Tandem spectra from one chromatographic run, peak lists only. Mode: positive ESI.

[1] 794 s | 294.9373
56.0346(915) 70.9711(899) 78.9256(992) 90.9787(1085) 115.9639(7861) 116.9729(837) 117.9592(10000) 118.9635(899) 119.9537(2249) 126.9736(1287) 127.9544(977) 133.9753(2976) 134.9791(837) 135.9809(868) 152.1333(945) 153.0222(899) 156.9941(899) 211.9445(1659) 229.9537(2637) 233.1523(1070) 267.1587(930) 273.2195(977)

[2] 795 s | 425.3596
109.1208(1561) 116.9708(1996) 126.9663(1410) 139.0438(1757) 141.0008(1670) 158.0120(1410) 172.9880(1497) 173.0253(1843) 174.9871(1692) 181.0290(3254) 186.0154(1865) 186.9775(1432) 189.0017(1801) 193.0823(1736) 195.0465(1583) 199.0282(2581) 288.1610(1454) 335.1640(1561) 337.1700(1605) 341.2284(1561) 385.2637(1475) 425.3557(10000)

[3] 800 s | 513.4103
83.0831(775) 124.9026(939) 140.0653(894) 176.1421(850) 205.0564(834) 217.0742(984) 217.1386(999) 234.0943(834) 256.2633(1296) 257.2653(1088) 267.0387(1043) 283.2626(984) 327.2302(1028) 329.1180(775) 344.2289(1043) 353.3222(969) 374.2372(939) 378.0179(820) 443.1505(775) 475.3543(820) 510.2930(984) 513.4115(10000)

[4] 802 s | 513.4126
134.0179(664) 146.9103(640) 184.8959(762) 213.0312(652) 241.9972(812) 256.2645(2263) 257.2639(1636) 263.1550(1070) 283.2654(787) 284.2658(652) 285.1758(824) 328.2253(1895) 343.2582(1033) 344.2127(824) 345.1953(676) 351.2329(664) 425.1359(750) 442.2812(664) 469.2460(714) 469.4398(849) 484.1400(664) 513.4128(10000)

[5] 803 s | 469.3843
106.9883(526) 169.0757(552) 173.0046(630) 176.9820(587) 178.0573(742) 184.9851(569) 185.0149(518) 199.0692(638) 203.0347(656) 206.1337(544) 217.0868(518) 225.0862(544) 235.0533(561) 247.8767(544) 248.0896(561) 288.0665(604) 298.9672(518) 355.2227(544) 401.2589(552) 466.5309(1096) 467.5362(759) 469.3856(10000)

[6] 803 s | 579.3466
90.9712(2571) 140.0817(1242) 145.1041(1863) 186.0491(1606) 196.1437(1349) 236.9893(1371) 241.2094(1499) 255.0634(1263) 265.1742(1414) 283.2690(1584) 301.1401(2334) 327.2330(2227) 328.2269(2056) 339.2228(1263) 340.0617(1242) 345.1921(1584) 373.2299(1777) 381.1469(1242) 509.3728(1649) 576.4037(1564) 577.3395(1414) 579.3465(10000)

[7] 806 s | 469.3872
90.9750(694) 92.0608(653) 167.0246(623) 169.0732(714) 175.0001(786) 176.9714(623) 183.0249(704) 186.9775(643) 190.0067(571) 192.0121(735) 210.0909(653) 223.0273(643) 255.2507(592) 268.0921(694) 337.1745(857) 344.2311(592) 425.1277(684) 464.1403(724) 466.3311(623) 466.5303(1439) 467.2717(714) 469.3849(10000)

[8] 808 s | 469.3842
109.0294(727) 123.0855(740) 132.9570(867) 158.9630(867) 184.0510(1084) 185.0096(1122) 192.1115(740) 199.0359(867) 213.0458(1161) 217.0362(893) 225.1431(804) 233.0434(727) 255.0572(753) 284.1364(816) 287.1721(727) 301.2066(1187) 303.1229(829) 313.0698(816) 333.2020(919) 341.1698(880) 466.5216(1377) 469.3853(10000)

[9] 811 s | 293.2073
95.0911(945) 115.9640(10000) 116.9708(1443) 117.9601(6699) 118.9663(1168) 121.9896(1134) 128.1422(997) 133.9259(928) 133.9760(3110) 135.9717(997) 140.1029(962) 158.9588(1547) 158.9879(945) 163.1096(1014) 165.1392(1083) 169.1015(1185) 183.9430(1014) 205.1075(980) 211.9417(1838) 229.9592(1873) 231.9478(945) 291.2686(1530)

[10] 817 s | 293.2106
76.9376(1484) 115.9638(10000) 117.9600(6582) 119.9547(1230) 122.9598(1016) 125.9578(879) 135.9764(1777) 158.9630(2109) 179.0241(1113) 185.7782(918) 185.9778(1348) 188.1127(1387) 199.1057(1328) 203.1368(1133) 204.1125(1016) 213.9332(1074) 214.0973(1172) 229.9500(1895) 231.9491(1055) 254.2852(938) 273.1573(996) 291.2671(1348)

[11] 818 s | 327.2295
98.9658(619) 115.9670(740) 116.9723(662) 117.9648(851) 118.9765(886) 140.9866(627) 183.1513(688) 192.8721(955) 210.8809(696) 215.8877(1875) 220.8722(860) 222.8655(808) 228.8908(748) 230.8734(705) 233.8939(1023) 243.8827(1238) 244.8815(851) 245.8855(825) 256.8920(1367) 261.8979(1058) 325.2170(1263) 327.2301(10000)

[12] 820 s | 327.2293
115.9620(1304) 158.9611(639) 163.0084(530) 192.8690(1211) 201.0487(547) 201.9008(563) 210.8840(1202) 212.1446(547) 215.8884(1278) 220.8773(706) 227.0141(547) 228.8952(597) 230.8626(690) 230.9152(547) 233.8966(1329) 235.8907(639) 238.8783(1472) 245.8801(723) 251.9123(934) 261.8950(875) 325.2116(1371) 327.2284(10000)

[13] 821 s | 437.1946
158.9906(1065) 176.9923(938) 185.0178(1272) 186.2283(938) 190.9095(1049) 235.2059(1081) 237.8564(891) 245.0766(1002) 246.0122(1097) 267.1254(970) 283.0854(1129) 311.0349(891) 313.1649(1510) 327.2304(1002) 347.2216(1494) 359.0886(954) 367.1527(1049) 369.1412(1208) 383.1719(922) 393.3236(1351) 435.3241(1002) 437.1939(10000)

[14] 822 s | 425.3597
90.9790(1021) 98.9620(993) 117.9599(1366) 128.9606(1104) 131.0002(952) 155.0158(2083) 158.9732(938) 167.0214(1007) 174.9877(1283) 183.0764(1324) 185.0114(1172) 187.0241(1421) 189.0123(1200) 200.0074(980) 209.0812(1270) 231.0664(980) 288.1784(924) 313.1821(980) 343.1871(966) 359.2170(1379) 423.2003(1255) 425.3607(10000)

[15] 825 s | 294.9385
103.0974(814) 114.1015(814) 115.9642(10000) 116.9697(914) 117.9608(3621) 118.9623(1096) 119.9547(997) 120.9578(864) 142.1550(964) 164.0301(1030) 177.1964(847) 178.9896(1013) 188.9725(1030) 211.9520(1179) 222.0993(1827) 229.9554(1478) 230.9543(847) 231.9476(864) 232.9523(814) 247.9652(914) 253.1086(814) 275.2277(831)

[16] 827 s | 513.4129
120.0959(984) 173.0875(1326) 182.9632(901) 195.0652(847) 225.1548(874) 230.2510(984) 233.0798(888) 256.2628(1107) 259.1292(820) 274.2670(916) 275.1321(806) 283.2614(2323) 299.1866(806) 301.1363(806) 302.8566(942) 323.1987(901) 329.1651(861) 343.2262(1257) 344.2093(779) 374.2446(1093) 381.1667(792) 513.4120(10000)

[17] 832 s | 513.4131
146.9057(1056) 159.0534(1094) 204.0701(1152) 257.2621(1229) 274.2724(1536) 277.0314(1248) 277.9850(1075) 283.2579(2150) 286.1976(1094) 295.1338(1209) 296.0531(1132) 309.0559(1171) 328.2499(1132) 342.1438(1248) 345.2023(2227) 354.2424(1094) 369.2430(1171) 375.1738(1171) 469.9876(1113) 493.3072(1132) 511.3269(1824) 513.4096(10000)

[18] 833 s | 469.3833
90.9808(840) 128.0142(905) 139.0463(840) 152.0013(814) 185.0070(723) 191.0221(969) 191.1100(814) 213.0489(801) 240.2475(1008) 267.2047(814) 285.0318(865) 301.1675(723) 301.2131(982) 327.2279(801) 331.1771(710) 341.1885(698) 355.1857(801) 385.1940(840) 404.1953(905) 407.1820(801) 467.2422(788) 469.3855(10000)

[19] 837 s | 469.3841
151.0200(687) 162.0200(699) 167.0812(949) 177.1249(899) 188.0146(849) 235.9288(824) 287.2407(649) 300.0127(712) 304.1550(749) 325.2064(637) 327.1760(799) 347.1435(687) 356.1413(799) 385.2912(687) 387.1154(699) 421.2841(637) 422.3373(799) 426.8140(687) 454.9155(712) 466.5371(1186) 467.2461(687) 469.3847(10000)

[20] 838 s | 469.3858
112.9748(522) 158.9630(503) 162.0276(513) 170.9731(643) 176.0684(587) 210.9996(540) 227.1219(587) 228.0275(559) 232.0704(485) 258.1139(531) 286.1806(485) 287.1631(550) 301.2122(559) 307.3598(522) 327.2261(624) 339.1975(531) 357.1938(494) 423.1344(540) 427.2258(662) 437.2878(531) 466.5459(1081) 469.3849(10000)

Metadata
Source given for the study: environmental samples
Acquired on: maXis
Preparation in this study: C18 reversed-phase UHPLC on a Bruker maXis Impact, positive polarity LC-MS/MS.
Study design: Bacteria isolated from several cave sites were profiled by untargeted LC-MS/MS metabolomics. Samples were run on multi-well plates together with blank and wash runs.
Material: bacterial isolate
Setting: cave
Title: Cave Bacteria Metabolic Profiling
Repository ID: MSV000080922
